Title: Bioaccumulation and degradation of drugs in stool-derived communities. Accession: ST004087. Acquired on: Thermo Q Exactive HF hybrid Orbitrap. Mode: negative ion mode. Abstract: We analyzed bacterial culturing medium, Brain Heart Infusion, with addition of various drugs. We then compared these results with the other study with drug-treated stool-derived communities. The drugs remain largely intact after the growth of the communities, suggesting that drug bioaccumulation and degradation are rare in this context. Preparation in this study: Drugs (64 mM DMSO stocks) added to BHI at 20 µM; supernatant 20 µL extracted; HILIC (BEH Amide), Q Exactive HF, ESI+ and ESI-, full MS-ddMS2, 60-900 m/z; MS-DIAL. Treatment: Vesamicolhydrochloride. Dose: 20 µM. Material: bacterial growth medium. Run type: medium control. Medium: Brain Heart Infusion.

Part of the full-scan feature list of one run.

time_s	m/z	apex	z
68	101.024	8.4e5	-
68	202.108	7.5e5	-
68	225.029	4.5e5	-
68	475.182	2.5e5	-
68	317.136	1.8e5	-
68	214.072	1.6e5	-
68	259.155	1.5e5	-
68	363.029	1.3e5	-
68	455.216	1.2e6	1
68	147.029	1.2e6	1
68	238.049	2.3e5	-
68	477.197	1.8e5	-
68	196.072	2.4e5	-
68	316.065	2.0e5	-
69	263.081	2.6e5	-
69	327.029	2.0e5	-
69	174.077	1.2e6	-
69	230.067	4.3e5	-
69	568.300	2.1e5	-
69	227.162	1.8e5	-
69	216.103	1.3e5	-
69	350.149	1.3e5	-
70	376.165	5.2e5	-
70	203.997	4.7e5	-
70	171.946	3.6e5	-
70	186.077	2.3e5	-
70	527.227	2.2e5	-
70	201.051	2.1e5	-
70	378.162	1.8e5	-
70	169.061	1.7e5	-
70	126.055	1.5e5	-
70	138.055	1.3e5	-
70	210.088	1.3e5	-
70	182.093	3.4e5	-
70	502.231	1.9e5	-
71	273.146	1.8e5	-
71	157.011	2.2e5	-
71	211.072	1.4e6	-
71	179.038	2.7e5	-
71	335.092	2.3e5	-
